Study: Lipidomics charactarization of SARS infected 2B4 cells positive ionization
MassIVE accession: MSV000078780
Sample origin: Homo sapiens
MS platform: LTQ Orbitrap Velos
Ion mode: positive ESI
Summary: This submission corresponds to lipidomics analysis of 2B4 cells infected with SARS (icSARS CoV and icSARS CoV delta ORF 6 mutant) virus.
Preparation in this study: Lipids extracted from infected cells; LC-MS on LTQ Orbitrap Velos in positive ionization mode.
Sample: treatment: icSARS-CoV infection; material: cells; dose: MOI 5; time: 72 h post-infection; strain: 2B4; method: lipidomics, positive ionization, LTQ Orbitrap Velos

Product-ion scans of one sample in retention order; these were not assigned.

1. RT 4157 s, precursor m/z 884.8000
867.7789 <999>
538.5469 <716>
539.5464 <640>
537.5347 <309>
884.8103 <258>
627.5470 <241>
626.6254 <159>
611.5375 <135>
625.5550 <128>
601.6014 <123>
535.5132 <113>
563.5638 <92>
610.5997 <70>
613.5440 <67>
624.5984 <58>
600.5768 <55>
599.5264 <50>
602.5904 <49>
628.5814 <41>
283.0074 <40>
184.0054 <39>
603.6577 <38>
312.3358 <32>
311.2148 <29>
868.8701 <22>
579.6100 <19>
597.6320 <19>
849.7405 <19>

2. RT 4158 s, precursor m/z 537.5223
281.1965 <999>
520.0024 <912>
225.1970 <420>
521.1636 <273>
297.2246 <250>
504.1113 <208>
155.0946 <195>
141.0978 <165>
239.1911 <162>
263.2461 <158>
282.0430 <155>
169.1265 <137>
127.1657 <109>
183.1106 <96>
309.3194 <84>
257.1993 <70>
151.1270 <57>
505.1778 <53>
518.5740 <51>
137.0072 <46>
299.2617 <42>
283.0622 <39>
253.2749 <39>
125.1327 <35>
221.2135 <33>
528.6508 <30>
193.2368 <29>
165.0054 <29>

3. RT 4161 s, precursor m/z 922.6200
548.6132 <999>
530.5991 <787>
547.6062 <303>
905.7026 <296>
640.6602 <262>
577.6023 <220>
529.6403 <198>
639.6738 <177>
340.0698 <126>
626.5981 <94>
625.6649 <65>
649.6488 <60>
612.6481 <59>
866.8361 <44>
654.5782 <41>
404.4457 <38>
623.5417 <34>
637.9205 <28>
611.5475 <26>
432.3757 <25>
603.8768 <24>
434.4633 <21>
904.4382 <21>
311.2550 <20>
593.6879 <20>
639.0054 <18>
653.7043 <17>
575.7606 <17>

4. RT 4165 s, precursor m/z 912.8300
628.5561 <999>
894.8564 <586>
895.8329 <576>
652.6564 <447>
627.6058 <330>
630.5665 <233>
282.9561 <190>
631.5628 <164>
656.6598 <161>
629.5583 <155>
585.6093 <95>
565.6157 <88>
651.5400 <79>
606.6357 <75>
564.6309 <73>
655.5916 <70>
554.6379 <68>
563.6925 <65>
644.5948 <59>
341.3071 <58>
605.6382 <55>
613.6450 <55>
786.7913 <53>
289.2037 <50>
591.6149 <50>
659.7111 <44>
578.6146 <43>
800.7607 <41>

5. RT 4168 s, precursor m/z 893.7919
563.5441 <999>
611.5736 <500>
651.5652 <269>
653.5831 <178>
313.2248 <148>
875.8453 <87>
637.5961 <75>
593.5718 <74>
594.5706 <55>
579.5518 <47>
564.1909 <47>
369.2693 <44>
876.8369 <40>
592.5626 <39>
295.2005 <35>
619.5966 <35>
580.5528 <30>
577.5385 <29>
620.6064 <29>
578.5387 <24>
371.2826 <22>
625.6046 <22>
605.5504 <19>
618.6599 <16>
339.2839 <16>
606.6328 <15>
565.5385 <15>
561.5778 <14>

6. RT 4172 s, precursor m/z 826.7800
553.5065 <999>
552.5386 <919>
551.5533 <270>
581.5537 <84>
524.5018 <75>
525.4999 <73>
580.5639 <60>
554.1851 <40>
523.5095 <26>
627.5651 <16>
579.5611 <16>

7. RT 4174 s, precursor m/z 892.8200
593.5828 <999>
592.5918 <887>
579.5544 <481>
578.5807 <475>
875.8481 <458>
619.6046 <440>
591.5906 <364>
618.5861 <317>
605.5840 <276>
604.5922 <206>
892.8266 <153>
607.5880 <142>
577.5677 <138>
590.5635 <119>
606.5921 <115>
617.6042 <89>
564.5522 <81>
565.5549 <65>
603.5730 <55>
563.5778 <55>
589.5916 <31>
594.5294 <26>
633.6213 <24>
761.6245 <23>
580.2908 <20>
857.7864 <20>
621.6981 <19>
620.6194 <19>

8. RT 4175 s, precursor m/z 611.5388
295.1931 <999>
369.2630 <966>
281.2282 <768>
371.2451 <449>
225.1474 <336>
356.1397 <305>
355.0256 <240>
593.6566 <229>
313.3007 <219>
213.1848 <155>
263.1933 <138>
155.0715 <134>
307.2019 <129>
351.2835 <126>
169.0969 <118>
343.2354 <103>
329.0960 <103>
357.0751 <99>
215.1667 <96>
199.1521 <94>
297.2287 <93>
299.3246 <93>
141.1203 <85>
201.1132 <85>
311.1625 <83>
387.3240 <83>
171.0711 <77>
185.0679 <73>

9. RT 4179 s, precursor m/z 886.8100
869.8131 <999>
538.5392 <245>
539.5475 <225>
613.5611 <138>
537.4981 <87>
612.5663 <86>
868.8234 <70>
627.5270 <58>
282.9728 <52>
626.5653 <50>
629.5385 <45>
587.6559 <43>
589.6469 <35>
604.5775 <32>
602.5170 <31>
601.6433 <26>
630.6326 <25>
628.5525 <24>
870.7057 <21>
565.6478 <21>
631.5829 <19>
580.5522 <19>
605.6149 <17>
603.6246 <17>
611.6378 <15>
564.6545 <15>
641.6689 <14>
851.9238 <12>

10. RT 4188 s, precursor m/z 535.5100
307.2629 <999>
289.2530 <509>
519.0782 <397>
281.2083 <360>
135.0194 <183>
149.0797 <169>
503.0662 <141>
123.0466 <141>
225.2288 <139>
219.1911 <119>
151.0653 <111>
205.1562 <111>
177.1884 <105>
527.0703 <100>
269.2683 <95>
163.0721 <90>
121.0591 <88>
137.0812 <85>
155.1589 <74>
165.1210 <72>
191.1172 <67>
237.2608 <65>
141.1375 <65>
295.2502 <61>
169.1898 <57>
211.1432 <52>
193.2098 <52>
255.1764 <51>

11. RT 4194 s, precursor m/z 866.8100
593.5634 <999>
592.5739 <810>
579.5544 <700>
567.5607 <652>
566.5557 <591>
578.5648 <589>
565.5499 <467>
866.8079 <293>
564.5510 <273>
849.8199 <236>
553.5391 <219>
552.5439 <217>
591.5974 <216>
581.5830 <163>
580.5463 <163>
577.5667 <161>
607.5787 <93>
606.5969 <88>
551.5438 <86>
563.5561 <85>
594.6102 <25>
538.5582 <23>
537.5476 <21>
621.6622 <20>
539.5757 <19>
605.5447 <19>
595.6082 <16>
550.5840 <14>

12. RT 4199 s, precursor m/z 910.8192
910.8275 <999>
650.5331 <262>
628.5476 <248>
600.5203 <178>
654.5893 <159>
627.6589 <143>
893.8648 <115>
653.5892 <86>
599.5237 <81>
626.5617 <72>
283.0938 <57>
649.6155 <52>
625.5699 <33>
651.5658 <25>
892.5640 <23>
606.6904 <23>
563.6512 <22>
629.5132 <18>
632.5855 <18>
284.0080 <13>
578.5685 <13>
631.6575 <11>
579.6584 <11>
577.5201 <10>
605.6027 <9>
572.5643 <9>
682.6404 <8>
604.6868 <8>

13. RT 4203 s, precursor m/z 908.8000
578.6151 <999>
607.5496 <995>
608.5452 <979>
891.8091 <910>
609.5474 <759>
580.5027 <618>
623.5944 <556>
577.5834 <534>
651.5493 <510>
606.6275 <507>
634.6553 <488>
579.5825 <472>
635.5823 <470>
626.5335 <409>
581.6158 <333>
890.7411 <295>
627.5786 <277>
625.5521 <269>
633.6617 <249>
652.6139 <233>
605.5596 <226>
649.5670 <199>
599.6225 <198>
653.6396 <166>
648.5526 <153>
604.6603 <149>
624.6131 <144>
666.6855 <121>

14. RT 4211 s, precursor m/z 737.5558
719.5055 <999>
263.3068 <973>
663.5533 <722>
475.3804 <592>
183.9700 <511>
601.5393 <482>
720.5435 <335>
664.5328 <296>
185.0217 <286>
681.7402 <250>
695.5761 <249>
625.6203 <248>
186.0304 <230>
266.1769 <204>
591.6688 <191>
245.2580 <182>
527.6182 <168>
447.3470 <167>
725.4633 <165>
677.4091 <163>
583.3713 <160>
319.3503 <157>
301.2629 <155>
401.1889 <152>
613.6660 <148>
639.7127 <141>
722.1407 <136>
457.3294 <136>

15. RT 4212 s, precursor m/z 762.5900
184.0147 <999>
184.9983 <253>
577.5491 <206>
185.9997 <109>
378.3463 <32>
621.5195 <23>
744.5683 <22>
745.6618 <14>
498.4954 <12>
719.5508 <12>

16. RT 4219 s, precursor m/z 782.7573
723.5488 <999>
184.0693 <580>
724.5703 <333>
599.5334 <177>
509.5605 <130>
600.5724 <90>
537.5625 <66>
641.6251 <60>
523.5095 <54>
602.6151 <43>
764.6083 <32>
765.6671 <29>
620.6815 <26>
627.6288 <24>
185.0756 <23>
392.3647 <20>
420.3947 <17>
551.6474 <16>
496.4353 <13>
393.4135 <13>
526.3685 <12>
628.6782 <11>
577.6967 <11>

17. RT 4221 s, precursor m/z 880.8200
607.5781 <999>
579.5900 <908>
606.6256 <847>
578.6006 <704>
581.5936 <530>
580.5840 <507>
552.5727 <225>
605.6279 <215>
577.6155 <211>
863.8649 <199>
553.5636 <196>
551.5692 <79>
608.2827 <42>
635.6204 <30>
634.7009 <19>
524.5304 <10>
862.8696 <10>

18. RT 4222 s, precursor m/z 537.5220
520.0933 <999>
281.1805 <934>
225.1814 <497>
297.2591 <302>
155.0729 <238>
504.1415 <223>
239.1902 <183>
282.0773 <175>
521.1743 <172>
169.1050 <128>
141.1264 <126>
518.8360 <110>
183.1585 <103>
505.1621 <103>
127.1413 <93>
123.1418 <83>
99.1256 <64>
309.3804 <56>
299.2795 <54>
113.0679 <52>
151.1655 <50>
137.0160 <44>
257.1920 <40>
226.2681 <37>
211.1572 <35>
269.3177 <31>
125.1075 <30>
283.1257 <30>

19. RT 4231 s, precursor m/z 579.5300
579.5303 <999>
239.1859 <262>
267.2225 <191>
266.1863 <68>
265.2087 <55>
249.2031 <38>
137.0686 <36>
123.0622 <33>
240.1802 <30>
151.0961 <30>
221.1610 <26>
165.0954 <25>
322.2294 <19>
248.1897 <15>
247.1956 <15>
125.0888 <13>
314.2269 <13>
321.2328 <12>
504.4905 <12>
323.3390 <12>
313.3204 <10>
179.1532 <9>
297.2509 <8>
295.2332 <8>
505.5203 <7>
139.1252 <7>
149.1447 <7>
135.0939 <6>

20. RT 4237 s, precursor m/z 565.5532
309.2752 <999>
253.2251 <858>
281.3284 <798>
239.1609 <568>
225.1895 <323>
297.2846 <309>
291.3300 <308>
183.1430 <281>
141.1712 <268>
169.1306 <267>
155.1653 <258>
267.2929 <218>
325.3605 <190>
548.3846 <185>
547.4240 <159>
197.2188 <155>
123.1073 <136>
165.1134 <125>
257.2968 <108>
137.1021 <90>
127.1248 <89>
341.3394 <89>
211.2467 <77>
327.3073 <70>
151.1021 <66>
125.1397 <64>
282.3092 <62>
353.4238 <61>

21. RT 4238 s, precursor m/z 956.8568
939.8708 <999>
655.6135 <532>
629.5687 <274>
633.6074 <253>
657.6184 <252>
921.9236 <141>
605.6031 <138>
683.6494 <99>
631.6379 <61>
956.8470 <56>
601.5458 <39>
659.6289 <38>
627.6797 <33>
577.5838 <31>
289.2848 <30>
603.5651 <26>
609.5914 <25>
608.6368 <25>
940.6057 <24>
271.1889 <17>
299.3116 <17>
345.3254 <15>
341.2983 <15>
317.3020 <13>
654.5778 <13>
573.6097 <13>
607.7166 <13>
575.7579 <11>

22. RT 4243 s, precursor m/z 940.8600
923.8906 <999>
922.8948 <345>
656.6849 <301>
592.6453 <256>
593.6774 <197>
659.6509 <194>
641.8092 <128>
591.7501 <72>
613.6897 <61>
655.5322 <60>
771.0361 <51>
611.6168 <49>
639.6198 <49>
660.8317 <48>
657.7452 <48>
683.7567 <41>
680.8828 <40>
631.5631 <38>
351.2501 <34>
628.7578 <33>
605.5859 <32>
638.6252 <32>
602.5886 <31>
828.7920 <31>
658.7346 <31>
855.8445 <30>
667.7364 <30>
924.9045 <29>

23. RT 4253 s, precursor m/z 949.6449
575.6080 <999>
557.6165 <850>
932.5735 <167>
339.9678 <87>
667.5957 <86>
653.6338 <34>
689.6062 <33>
665.6468 <29>
618.6865 <29>
604.6548 <28>
639.6260 <28>
619.7962 <25>
389.4554 <25>
650.6298 <24>
681.7330 <22>
577.5461 <21>
603.6428 <21>
475.3117 <18>
461.4799 <18>
375.3608 <17>
627.7463 <17>
693.6834 <17>
349.4232 <15>
578.6791 <14>
630.5237 <14>
487.8044 <13>
403.4592 <11>
363.2251 <11>

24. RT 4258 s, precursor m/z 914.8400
897.9113 <999>
630.6711 <369>
659.6123 <349>
896.8049 <318>
654.6531 <317>
629.6425 <230>
566.7818 <149>
631.6620 <137>
632.6226 <95>
658.8879 <94>
567.6113 <94>
283.0622 <93>
607.7731 <92>
653.8893 <89>
613.5316 <88>
565.6031 <86>
608.5605 <85>
585.6277 <75>
603.8414 <70>
641.6395 <64>
633.6714 <63>
341.3494 <60>
657.7219 <55>
547.3050 <52>
289.2310 <49>
785.7180 <48>
660.6698 <45>
640.5912 <42>

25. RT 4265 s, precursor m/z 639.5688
311.2576 <999>
283.2292 <663>
312.2592 <382>
295.2902 <332>
284.2486 <260>
369.3005 <212>
309.3677 <203>
621.4997 <173>
253.2294 <163>
583.4500 <132>
622.5344 <120>
313.2603 <106>
371.3545 <89>
353.2552 <79>
351.2356 <68>
387.2329 <67>
291.3442 <67>
183.1334 <65>
169.0714 <55>
155.0718 <50>
297.2792 <47>
197.1735 <46>
343.3309 <44>
213.2516 <44>
329.3668 <37>
211.2032 <37>
177.2108 <34>
328.3355 <34>

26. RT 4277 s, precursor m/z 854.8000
580.5961 <999>
581.5524 <853>
552.5629 <737>
553.5345 <532>
579.6362 <322>
551.5740 <266>
582.3224 <33>
554.2122 <25>
608.6147 <19>
609.6102 <16>

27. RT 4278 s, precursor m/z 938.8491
656.6864 <999>
628.6342 <664>
682.7110 <588>
654.5989 <582>
655.6039 <456>
600.5249 <450>
653.6531 <337>
627.6207 <308>
599.5104 <243>
681.6324 <226>
921.9009 <191>
572.5345 <123>
591.5351 <121>
678.6929 <113>
626.7029 <68>
634.6795 <57>
606.6158 <55>
710.7297 <52>
571.5551 <52>
605.6036 <49>
683.5192 <48>
283.0410 <47>
625.5598 <45>
578.6279 <45>
657.6617 <44>
677.9467 <43>
601.5304 <42>
577.6593 <39>

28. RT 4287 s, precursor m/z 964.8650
619.6823 <999>
947.8644 <701>
682.6873 <337>
681.6942 <226>
626.6279 <112>
665.6357 <104>
680.6121 <93>
683.6316 <88>
691.7117 <86>
679.6072 <84>
654.7086 <73>
708.7042 <61>
625.5771 <61>
653.5786 <57>
598.5431 <55>
707.6242 <54>
627.5947 <47>
663.7377 <45>
710.7062 <41>
311.3005 <39>
599.5468 <35>
684.6707 <35>
597.6815 <30>
600.5120 <29>
929.7011 <28>
609.5533 <27>
293.2792 <27>
620.5699 <26>

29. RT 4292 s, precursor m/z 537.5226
281.2501 <999>
520.0588 <560>
225.1957 <440>
537.5166 <287>
263.3028 <285>
155.1053 <272>
297.2476 <264>
169.1137 <220>
141.0726 <197>
239.1418 <190>
504.1167 <145>
127.1446 <144>
309.2862 <138>
521.1929 <127>
183.1074 <109>
113.1023 <89>
282.0968 <84>
99.1105 <78>
518.7593 <74>
123.0663 <67>
505.2261 <66>
137.1479 <47>
299.1397 <46>
165.1283 <43>
151.1260 <39>
257.3108 <29>
528.6680 <28>
193.1321 <27>

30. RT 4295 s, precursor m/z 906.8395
605.6123 <999>
633.6189 <753>
579.5981 <351>
607.6050 <280>
551.5291 <243>
889.8883 <145>
577.5721 <142>
661.6727 <86>
523.5275 <77>
606.5363 <38>
634.2543 <31>
604.9666 <17>
549.5721 <14>
552.2231 <12>
608.2051 <11>
578.8947 <10>
